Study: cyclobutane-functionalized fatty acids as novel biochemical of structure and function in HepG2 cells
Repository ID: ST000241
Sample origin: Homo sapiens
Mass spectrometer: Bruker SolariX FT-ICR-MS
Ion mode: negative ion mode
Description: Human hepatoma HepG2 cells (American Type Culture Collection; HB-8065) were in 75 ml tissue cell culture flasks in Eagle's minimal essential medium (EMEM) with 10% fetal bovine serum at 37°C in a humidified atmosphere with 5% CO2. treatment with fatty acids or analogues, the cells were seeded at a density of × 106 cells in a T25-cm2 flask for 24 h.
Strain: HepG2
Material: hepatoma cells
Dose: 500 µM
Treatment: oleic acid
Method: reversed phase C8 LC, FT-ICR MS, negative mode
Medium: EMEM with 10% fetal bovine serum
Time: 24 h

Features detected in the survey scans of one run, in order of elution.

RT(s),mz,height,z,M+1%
1079,804.537,1.1e5,-,-
1087,599.310,1.1e5,-,-
1095,808.579,9.9e4,-,-
1098,671.068,8.7e4,-,-
1099,775.579,9.6e4,-,-
1101,804.577,1.3e5,-,-
1111,981.101,1.1e5,-,-
1113,827.085,7.8e4,-,-
1122,779.547,8.6e4,-,-
1124,671.068,1.0e5,-,-
1130,805.540,1.0e5,-,-
1130,268.538,7.0e4,-,-
1135,401.287,1.1e5,-,-
1135,804.526,1.0e5,-,-
1140,805.541,1.1e5,-,-
1140,671.069,9.4e4,-,-
1140,831.554,9.3e4,-,-
1147,830.539,8.7e4,-,-
1148,858.602,1.0e5,-,-
1149,827.084,1.2e5,-,-
1151,567.341,1.3e5,-,-
1151,804.526,1.1e5,-,-
1152,804.588,1.2e5,-,-
1155,779.547,1.1e5,-,-
1155,776.584,7.6e4,-,-
1156,541.326,1.1e5,-,-
1158,671.069,1.0e5,-,-
1162,805.540,1.2e5,-,-
1165,830.539,1.0e5,-,-
1172,804.588,9.4e4,-,-
1176,808.579,1.3e5,-,-
1181,827.084,1.1e5,-,-
1181,831.554,9.9e4,-,-
1185,805.581,1.2e5,-,-
1191,281.246,1.0e5,-,-
1194,671.069,9.7e4,-,-
1195,831.554,1.1e5,-,-
1195,776.583,9.2e4,-,-
1198,827.084,1.1e5,-,-
1199,803.609,7.8e4,-,-
1203,858.602,7.2e4,-,-
1205,805.580,1.1e5,-,-
1205,465.299,1.0e5,-,-
1206,830.604,9.7e4,-,-
1210,831.554,1.1e5,-,-
1210,776.583,8.7e4,-,-
1217,858.602,8.5e4,-,-
1223,805.580,1.3e5,-,-
1223,830.604,1.1e5,-,-
1230,830.539,1.2e5,-,-
1234,804.526,1.3e5,-,-
1234,804.588,1.2e5,-,-
1236,402.298,5.9e4,-,-
1237,671.069,7.6e4,-,-
1241,1591.086,1.0e5,-,-
1242,833.577,9.8e4,-,-
1244,830.539,1.0e5,-,-
1244,807.560,9.9e4,-,-
1247,804.588,1.1e5,-,-
1250,831.554,1.2e5,-,-
1251,827.086,9.9e4,-,-
1251,402.298,6.0e4,-,-
1256,671.070,1.2e5,-,-
1269,804.588,1.2e5,-,-
1272,1042.810,1.0e5,-,-
1273,1068.823,8.7e4,-,-
1277,831.596,1.1e5,-,-
1278,650.112,7.0e4,-,-
1280,776.583,9.2e4,-,-
1283,671.069,1.2e5,-,-
1285,831.554,1.0e5,-,-
1286,804.588,1.2e5,-,-
1289,808.580,1.1e5,-,-
1289,268.538,1.1e5,-,-
1292,1565.084,1.0e5,-,-
1293,830.539,9.6e4,-,-
1296,804.600,7.7e4,-,-
1309,671.068,1.1e5,-,-
1309,297.270,8.1e4,-,-
1311,595.531,1.2e5,-,-
1311,297.287,5.9e4,-,-
1313,617.538,1.2e5,-,-
1314,297.789,1.2e5,2,54
1314,148.642,9.7e4,-,-
1317,827.084,1.1e5,-,-
1324,268.538,8.2e4,-,-
1326,804.526,1.0e5,-,-
1329,805.540,1.2e5,-,-
1333,827.085,1.0e5,-,-
1333,856.586,1.0e5,-,-
1333,775.580,9.1e4,-,-
1335,277.210,7.1e4,-,-
1340,831.554,1.1e5,-,-
1343,804.526,1.2e5,-,-
1346,804.588,1.1e5,-,-
1350,856.586,1.2e5,-,-
1352,827.084,1.1e5,-,-
1352,746.537,1.1e5,-,-
1355,774.511,9.8e4,-,-
1359,748.497,1.2e5,-,-
1359,856.586,1.0e5,-,-
1360,649.897,6.9e4,-,-
1362,827.084,8.7e4,-,-
1366,650.105,6.6e4,-,-
1378,827.086,8.0e4,-,-
1382,671.069,9.4e4,-,-
1389,805.469,1.3e5,-,-
1390,850.540,1.2e5,-,-
1390,268.203,1.0e5,-,-
1392,807.578,1.3e5,-,-
1394,671.069,9.3e4,-,-
1396,957.538,1.2e5,-,-
1397,297.278,1.0e5,-,-
1398,881.496,1.1e5,-,-
1402,830.550,1.2e5,-,-
1402,276.876,8.2e4,-,-
1409,721.535,1.2e5,-,-
1410,804.577,1.2e5,-,-
1411,297.278,7.5e4,-,-
1412,830.592,9.8e4,-,-
1414,285.852,7.5e4,-,-
1419,749.500,1.2e5,-,-
1420,671.069,1.2e5,-,-
1420,821.513,1.2e5,-,-
1422,441.779,1.0e5,-,-
1423,1644.043,1.2e5,-,-
1424,835.503,1.2e5,-,-
1425,883.561,9.9e4,-,-
1428,833.519,8.4e4,-,-
1429,650.185,6.6e4,-,-
1432,802.542,8.3e4,-,-
1434,877.557,1.1e5,-,-
1435,804.577,1.3e5,-,-
1436,671.069,1.3e5,-,-
1436,742.524,8.9e4,-,-
1437,804.537,1.2e5,-,-
1437,761.479,1.0e5,-,-
1437,276.876,7.5e4,-,-
1438,857.589,1.1e5,-,-
1438,826.540,1.1e5,-,-
1441,802.542,8.6e4,-,-
1444,827.544,8.9e4,-,-
1446,671.069,1.2e5,-,-
1450,1084.628,1.2e5,-,-
1453,742.523,1.2e5,-,-
1454,257.855,1.1e5,-,-
1454,286.524,1.1e5,-,-
1456,580.486,1.1e5,-,-
1460,827.544,1.1e5,-,-
1460,268.203,6.7e4,-,-
1461,954.514,1.2e5,-,-
1463,442.769,1.3e5,2,52
1463,177.121,1.1e5,-,-
1464,671.069,1.0e5,-,-
1464,276.876,6.3e4,-,-
1465,827.084,1.3e5,-,-
1465,295.199,7.9e4,-,-
1471,850.539,1.1e5,-,-
1473,762.473,1.2e5,-,-
1473,802.542,8.0e4,-,-
1476,696.285,1.3e5,-,-
1477,568.486,7.1e4,-,-
1477,278.523,6.4e4,-,-
1480,713.481,9.6e4,-,-
1481,1723.010,9.8e4,-,-
1484,254.179,8.9e4,-,-
1485,287.196,1.0e5,-,-
1485,857.590,7.8e4,-,-
1487,908.607,1.3e5,-,-
1488,762.474,1.2e5,-,-
1488,1577.970,1.1e5,-,-
1489,856.489,1.2e5,-,-
1491,802.543,8.6e4,-,-
1492,394.271,8.4e4,-,-
1493,952.210,1.2e5,-,-
1496,700.478,6.5e4,-,-
1498,996.599,1.0e5,-,-
1499,838.529,1.3e5,-,-
1499,712.509,1.1e5,-,-
1499,733.536,1.0e5,-,-
1500,177.524,1.1e5,-,-
1500,297.278,6.9e4,-,-
1503,194.176,1.0e5,-,-
1504,1052.622,1.1e5,-,-
1505,734.356,1.3e5,-,-
1506,807.577,1.3e5,-,-
1506,1549.974,1.2e5,-,-
1506,255.520,6.6e4,-,-
1507,726.493,9.0e4,-,-
1508,742.523,1.1e5,-,-
1509,253.515,1.2e5,-,-
1509,369.262,8.7e4,-,-
1511,806.559,1.1e5,-,-
1513,688.511,1.2e5,-,-
1513,1528.986,1.0e5,-,-
1513,253.849,6.2e4,-,-
1514,1469.034,1.3e5,-,-
1515,262.522,7.2e4,-,-
1517,772.511,1.3e5,-,-
1517,787.534,9.3e4,-,-
